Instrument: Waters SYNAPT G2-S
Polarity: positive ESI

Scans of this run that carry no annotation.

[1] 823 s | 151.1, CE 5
55.4 34
56.8 84
69.0 30
76.5 40
76.9 40
77.9 30
85.3 100
89.7 29
98.7 33
106.7 54
117.1 31
118.3 34
134.1 42
151.1 71

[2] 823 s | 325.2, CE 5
62.4 36
122.9 52
151.6 50
180.1 48
224.2 39
235.2 38
255.2 36
269.2 41
283.5 43
307.2 43
314.1 34
325.2 100
325.2 84
325.3 73

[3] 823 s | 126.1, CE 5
72.0 16
85.1 28
126.1 100

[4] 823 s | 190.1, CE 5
61.2 41
74.8 51
89.1 38
109.1 90
114.1 85
134.1 100
145.1 52
150.1 73
150.1 38
162.1 65
173.1 57
174.1 70
188.1 60
190.1 83

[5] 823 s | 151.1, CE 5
62.4 23
111.1 42
114.1 21
124.1 100
126.1 19
151.1 19
151.1 22
151.1 37

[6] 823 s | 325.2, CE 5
138.1 27
147.1 19
176.5 76
180.1 21
181.1 32
194.1 36
206.3 25
226.2 44
311.2 35
325.1 32
325.2 100
325.3 20
325.5 26

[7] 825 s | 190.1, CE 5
84.1 46
106.0 18
106.1 28
109.1 29
133.1 24
134.1 23
146.1 17
152.1 24
163.1 15
164.1 18
173.1 18
175.1 18
190.1 100

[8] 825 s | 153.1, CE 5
52.2 14
65.7 31
72.9 19
76.8 13
82.1 14
89.8 12
95.0 14
117.9 16
124.0 20
127.9 15
128.1 18
134.8 27
146.2 12
153.1 100

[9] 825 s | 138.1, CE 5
58.0 20
88.9 20
99.0 100
101.0 48
101.0 12
110.1 22
121.1 22
138.1 46

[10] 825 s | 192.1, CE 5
82.0 23
95.1 43
95.1 100
107.1 25
134.1 22
137.1 26
145.1 37
152.1 40
165.1 45
168.6 23
192.1 32
192.1 35
192.1 62

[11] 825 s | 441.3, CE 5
220.2 13
244.1 12
253.1 45
309.7 30
363.5 14
375.0 15
387.5 25
402.3 14
426.0 31
431.2 23
441.3 23
441.3 100
441.4 17

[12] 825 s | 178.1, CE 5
67.2 92
99.0 66
100.0 56
111.0 34
120.1 37
136.1 35
137.1 42
138.1 48
140.3 40
149.1 44
165.1 63
165.1 24
178.1 100
178.1 38

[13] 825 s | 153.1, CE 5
107.0 100
112.1 55
112.1 55
125.1 58
126.1 51
138.1 83
153.1 78
153.1 43

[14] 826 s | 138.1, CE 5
70.1 45
98.0 16
99.0 100
99.2 22
101.0 28
113.9 21
138.1 51
138.1 26
138.1 24

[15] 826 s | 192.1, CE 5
81.1 44
107.9 42
109.1 100
153.1 34
153.1 37
175.1 88
192.1 35
192.1 42

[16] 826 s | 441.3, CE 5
87.6 13
143.2 16
264.5 17
282.8 31
300.4 41
358.8 18
378.0 14
401.7 13
429.1 16
441.3 100
441.3 20
441.3 20

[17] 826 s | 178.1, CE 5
98.0 46
99.0 49
119.1 35
122.0 56
123.1 86
134.7 63
138.0 100
138.1 84
139.1 58
176.2 39
178.1 47
178.1 86

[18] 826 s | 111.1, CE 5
50.9 42
58.3 57
59.1 59
61.4 32
64.8 30
66.3 54
76.7 33
81.2 100
87.5 48
89.8 30
93.0 40
107.1 33
107.3 36
111.1 63

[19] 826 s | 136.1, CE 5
80.0 24
82.9 28
93.1 52
93.5 15
94.1 19
99.0 20
120.1 17
121.1 20
122.1 16
136.0 17
136.1 100
136.1 36

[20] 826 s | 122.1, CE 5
66.0 11
81.9 11
82.1 11
92.8 16
94.1 14
97.1 28
104.1 11
109.0 21
122.1 30
122.1 100

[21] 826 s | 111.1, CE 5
71.1 44
111.1 100

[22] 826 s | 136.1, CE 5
93.0 63
96.1 50
97.0 47
105.1 82
106.0 82
113.1 71
122.0 37
136.0 58
136.1 100

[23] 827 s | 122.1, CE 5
53.9 28
81.0 29
95.1 33
99.0 43
111.1 21
113.0 21
122.1 100

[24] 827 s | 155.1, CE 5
60.1 42
72.1 28
72.8 32
76.9 62
77.2 27
80.2 22
85.0 44
109.8 24
114.1 35
120.8 31
131.8 37
142.1 22
148.1 25
155.1 100

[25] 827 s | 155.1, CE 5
64.0 11
80.9 18
81.0 26
96.1 14
97.2 16
115.1 14
138.1 16
139.0 14
140.1 17
155.1 16
155.1 100

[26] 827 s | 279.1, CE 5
62.6 3
69.3 3
126.1 3
152.4 3
173.2 4
201.0 17
202.1 3
207.6 3
217.9 3
228.1 3
234.6 6
247.3 4
279.1 100
279.2 3

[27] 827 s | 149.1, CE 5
77.9 22
106.0 13
106.1 12
107.1 25
109.1 21
110.1 25
111.1 22
112.1 18
122.1 17
134.1 12
134.5 15
140.2 15
149.0 38
149.1 100

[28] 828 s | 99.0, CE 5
78.4 100

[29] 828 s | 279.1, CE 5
110.1 2
171.0 3
201.0 24
201.2 2
202.0 3
209.1 1
212.9 2
225.1 1
233.3 2
249.1 1
255.1 2
272.0 1
279.1 100
279.1 2

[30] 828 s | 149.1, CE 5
72.1 34
96.1 32
106.2 54
108.9 20
110.1 34
111.6 13
112.1 15
122.1 20
135.1 17
149.0 18
149.1 100

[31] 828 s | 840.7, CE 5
120.7 36
160.5 25
210.6 32
227.2 70
280.1 31
357.2 38
406.9 29
470.4 27
520.7 30
741.9 43
761.2 97
799.0 28
840.4 40
840.7 100

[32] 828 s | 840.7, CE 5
102.8 38
137.5 69
227.2 100
264.1 40
264.6 87
318.2 37
346.0 71
601.0 76
618.4 41
644.7 43
682.6 64
699.3 76
840.6 37
840.7 36

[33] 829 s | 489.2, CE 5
68.1 67
73.3 91
82.5 71
83.7 93
107.1 62
129.2 84
198.0 90
204.6 65
233.3 64
239.1 62
239.7 75
359.2 88
489.2 91
489.4 100

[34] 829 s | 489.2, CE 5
109.5 95
150.1 45
158.2 36
181.7 70
196.9 64
325.7 34
327.9 38
332.9 55
335.8 55
389.1 36
390.5 36
409.2 50
417.0 39
455.6 100

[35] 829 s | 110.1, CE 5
52.4 37
55.0 16
60.6 9
64.5 16
68.0 17
68.3 12
74.5 10
82.4 14
83.7 23
96.1 18
96.1 16
98.0 15
105.1 11
110.1 100

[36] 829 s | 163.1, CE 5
60.2 57
98.6 38
99.0 38
105.0 40
119.1 53
119.1 96
123.1 100
123.1 55
124.1 66
133.7 40
139.4 40
151.1 68
163.1 82
163.1 69

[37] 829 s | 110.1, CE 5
57.6 11
63.1 14
67.0 29
109.8 16
110.1 100
110.3 15

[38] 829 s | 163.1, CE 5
88.8 50
106.1 43
109.1 36
111.1 34
120.8 43
122.1 61
122.1 27
124.1 61
125.1 34
131.1 100
134.1 34
146.1 95
163.1 100
163.1 50

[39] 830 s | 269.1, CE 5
59.4 11
70.2 12
74.0 12
93.7 10
113.6 9
124.0 9
201.3 11
213.0 12
216.0 14
241.1 29
243.1 8
245.2 8
265.5 8
269.1 100

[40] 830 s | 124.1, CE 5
62.7 12
81.0 10
85.3 9
97.1 10
106.2 12
108.1 15
124.1 100

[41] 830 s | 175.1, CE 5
67.5 67
87.3 81
92.0 52
94.1 43
121.1 45
121.1 71
129.1 86
131.7 60
132.2 52
136.1 48
150.1 64
161.1 45
174.9 47
175.1 100

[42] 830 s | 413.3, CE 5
53.1 23
78.3 27
99.1 24
106.7 23
120.1 60
135.1 19
223.8 24
255.1 19
268.9 77
284.5 18
292.1 22
399.2 42
413.3 100

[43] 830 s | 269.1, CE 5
107.4 11
158.2 4
178.1 5
191.8 5
213.0 9
213.2 4
214.0 4
241.1 8
241.1 21
245.2 8
249.2 3
253.1 5
269.1 100
269.2 4

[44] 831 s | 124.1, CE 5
70.1 33
99.0 37
106.8 32
124.1 40
124.1 100

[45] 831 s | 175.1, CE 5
119.1 25
129.8 16
135.1 10
135.1 13
135.7 16
136.1 18
149.1 14
159.0 12
159.1 11
168.0 13
175.1 23
175.1 100

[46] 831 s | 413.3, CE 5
71.1 22
98.9 13
137.1 16
280.0 11
301.1 24
327.0 19
358.2 12
396.9 26
413.2 13
413.3 100
413.3 25

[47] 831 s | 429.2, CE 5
54.7 47
55.3 29
56.0 29
66.2 32
88.3 61
141.2 70
155.2 30
165.1 28
188.8 100
221.0 38
269.5 30
300.1 27
342.0 32
421.0 41

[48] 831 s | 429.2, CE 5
58.4 39
138.6 46
156.7 62
183.0 37
211.0 47
241.0 38
242.9 38
350.1 41
351.5 45
385.2 37
429.1 39
429.1 47
429.2 100
429.3 82

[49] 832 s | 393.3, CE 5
65.0 73
65.6 68
93.6 95
103.0 65
125.4 83
131.5 70
146.5 90
160.5 68
216.7 97
226.1 68
233.4 87
301.2 76
386.6 86
393.3 100

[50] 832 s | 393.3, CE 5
54.0 23
83.7 23
124.3 47
151.1 29
174.5 100
188.3 49
209.1 28
219.7 26
271.7 42
289.7 26
333.5 24
373.9 28
386.2 61
393.3 94

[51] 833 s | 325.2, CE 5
61.3 23
77.9 33
89.3 31
110.3 25
115.4 22
155.3 28
167.6 25
187.4 24
188.1 37
232.6 24
251.0 32
257.6 25
282.0 32
325.2 100

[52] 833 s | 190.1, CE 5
88.6 30
92.2 52
103.2 32
107.1 33
115.6 35
123.1 65
135.6 100
150.1 43
152.1 42
161.7 30
163.1 38
163.9 63
164.1 33
190.1 98

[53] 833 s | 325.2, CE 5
100.5 22
111.6 15
138.1 19
169.1 20
170.3 15
187.8 21
204.1 14
255.2 20
256.2 32
281.2 40
287.9 23
303.0 26
325.2 100
325.2 16

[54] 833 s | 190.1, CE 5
95.1 28
98.1 75
117.9 33
119.0 39
121.1 33
121.1 26
132.1 39
145.1 59
150.1 53
172.9 28
190.1 100
190.3 62

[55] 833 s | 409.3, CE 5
60.9 49
68.4 45
84.6 36
93.3 42
106.5 36
115.9 38
160.2 47
161.2 61
184.4 65
221.8 37
318.9 42
351.2 41
368.4 48
409.3 100

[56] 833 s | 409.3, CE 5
146.6 89
165.4 100
203.2 45
208.8 39
211.8 98
257.9 95
283.5 61
300.4 73
306.2 84
329.0 41
376.4 50
377.3 45
378.9 48
386.1 48

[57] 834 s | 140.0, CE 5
53.8 69
61.4 55
67.4 66
74.5 43
76.3 46
92.8 100
99.0 57
101.0 77
101.9 54
102.0 54
117.6 46
121.2 49
129.7 60
140.0 63

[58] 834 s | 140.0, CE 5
68.5 51
77.8 23
81.4 39
84.9 24
98.1 27
99.0 41
101.0 100
102.0 31
114.1 39
119.6 28
123.1 31
124.1 37
127.0 31
140.0 69

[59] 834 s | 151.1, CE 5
54.6 30
65.0 26
72.3 37
92.1 23
105.5 72
106.1 41
109.7 34
111.1 66
111.3 23
118.5 26
122.9 24
134.3 41
136.1 30
151.1 100

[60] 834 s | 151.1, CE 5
77.0 34
106.0 91
109.5 22
110.1 91
111.1 36
112.1 45
114.0 23
114.3 38
125.8 30
135.1 23
136.1 41
139.1 31
150.8 23
151.1 100

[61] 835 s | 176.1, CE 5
52.1 58
62.9 56
72.4 47
74.3 70
79.7 98
101.3 53
102.7 81
107.1 100
108.0 97
108.8 61
135.1 53
136.1 61
139.5 95
174.1 83

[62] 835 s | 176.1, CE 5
71.0 27
79.8 23
80.6 100
109.1 20
112.1 37
124.1 66
134.1 20
136.1 31
136.1 89
139.0 23
161.8 21
167.7 27
176.1 42
176.2 30

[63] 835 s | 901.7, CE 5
71.1 52
94.0 30
237.0 35
257.4 35
325.0 67
351.1 30
462.4 31
555.6 44
650.5 38
821.0 43
857.9 47
869.7 35
901.7 47
901.7 100

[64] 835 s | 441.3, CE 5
64.0 23
76.1 18
148.5 26
208.9 29
241.5 42
251.7 35
282.6 21
292.2 25
310.3 36
325.3 19
432.3 28
441.3 100
441.3 60
441.4 32

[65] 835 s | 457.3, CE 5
85.1 32
110.7 28
136.8 28
163.1 34
218.4 68
234.5 30
271.2 51
284.0 38
284.1 34
375.4 47
414.4 46
425.0 38
457.3 94
457.3 100

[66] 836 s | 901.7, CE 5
113.0 22
132.0 24
232.5 23
241.6 17
257.0 20
556.6 17
563.7 32
677.4 36
714.5 32
740.0 20
827.4 21
901.6 17
901.7 39
901.7 100

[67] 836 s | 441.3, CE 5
115.2 30
119.2 38
156.7 46
163.3 30
263.6 30
311.8 43
315.2 30
319.0 51
326.3 29
359.0 41
395.0 38
399.3 33
441.3 35
441.3 100

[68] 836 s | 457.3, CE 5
63.5 36
124.1 27
201.4 27
239.1 32
300.5 52
318.2 30
326.2 25
330.3 27
425.3 51
440.5 38
443.3 38
457.3 29
457.3 100
457.4 29

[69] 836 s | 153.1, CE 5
52.8 43
60.7 37
76.1 53
76.5 60
77.1 38
95.7 40
110.5 46
111.1 43
114.0 38
121.0 97
136.5 72
137.0 46
138.2 53
153.1 100

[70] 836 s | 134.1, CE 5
65.0 41
71.3 51
94.1 41
95.1 38
96.1 59
110.1 41
117.0 41
134.1 100

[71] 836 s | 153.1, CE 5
71.6 17
72.9 41
98.1 15
109.0 17
109.1 46
153.1 17
153.1 100

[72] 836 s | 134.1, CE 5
56.3 25
68.0 36
81.0 65
81.8 45
84.6 31
96.1 100
121.2 38
134.1 78
134.3 27

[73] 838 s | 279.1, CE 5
50.2 3
52.0 4
55.1 3
73.2 5
89.8 3
181.2 4
187.1 5
187.3 3
201.0 32
201.1 11
202.1 7
265.8 3
279.1 100
279.1 5

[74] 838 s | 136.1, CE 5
85.6 19
99.0 100
103.0 16
109.1 20
125.1 18
126.5 23
136.1 13
136.1 15

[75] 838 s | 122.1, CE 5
95.1 13
110.4 15
122.1 100
122.2 27

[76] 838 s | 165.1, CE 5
71.1 55
96.0 59
100.9 88
108.1 52
110.1 76
119.8 48
122.1 91
124.1 55
127.1 58
137.1 79
165.1 100

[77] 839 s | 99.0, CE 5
60.0 100
61.7 94

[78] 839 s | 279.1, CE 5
53.7 2
183.2 3
199.1 2
201.0 32
201.5 3
219.1 2
231.6 4
237.1 2
242.8 2
266.0 2
279.1 100
279.2 2
279.2 2
279.4 2

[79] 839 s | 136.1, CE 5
68.0 37
95.1 18
96.1 20
99.0 21
99.1 21
99.1 16
109.0 17
120.1 24
122.1 21
136.1 22
136.1 100

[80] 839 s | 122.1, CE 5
82.1 100
99.1 34
105.1 53
122.1 44
122.1 52

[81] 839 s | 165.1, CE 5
73.8 100
101.0 36
111.1 43
123.1 66
127.1 82
127.1 54
136.1 59
165.1 45

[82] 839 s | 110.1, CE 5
51.9 22
52.6 18
61.1 27
62.9 16
63.3 27
67.2 16
70.1 15
87.7 13
87.9 26
99.6 17
101.6 17
106.4 13
108.5 13
110.1 100

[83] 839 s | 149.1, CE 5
83.1 30
108.5 72
109.1 38
110.1 62
116.1 58
123.1 38
124.1 70
149.0 36
149.1 100
149.1 50
149.2 32

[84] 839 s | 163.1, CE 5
54.0 44
59.6 25
98.0 44
99.0 25
125.0 31
125.1 44
135.0 56
140.2 28
146.1 32
163.1 47
163.1 100

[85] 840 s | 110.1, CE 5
69.0 20
110.1 21
110.1 100

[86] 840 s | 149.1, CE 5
75.5 21
77.0 19
81.0 34
110.1 100
111.1 21
111.1 20
123.1 27
126.1 62
141.8 17
149.1 21
149.1 19
149.1 31

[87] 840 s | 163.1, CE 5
81.9 30
96.0 25
99.0 61
109.1 28
114.7 32
120.1 39
123.0 26
124.1 37
125.0 100
125.1 61
138.4 74
149.9 72

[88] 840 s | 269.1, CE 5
52.8 12
58.6 12
61.7 16
62.0 9
62.4 14
79.9 8
138.1 10
156.6 10
213.0 9
235.3 14
241.1 10
260.4 9
269.1 100
269.5 9

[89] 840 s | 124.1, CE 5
65.9 38
84.1 28
89.0 23
124.1 82
124.1 100

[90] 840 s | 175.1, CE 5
55.1 31
80.1 92
93.0 50
107.6 35
122.1 33
126.3 46
134.1 65
162.1 29
163.1 33
175.1 100
175.1 35

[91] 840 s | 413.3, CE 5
53.3 29
135.1 26
141.9 23
182.2 18
310.3 42
323.7 29
328.4 60
413.3 86
413.3 100
413.3 49
413.3 41
413.4 24
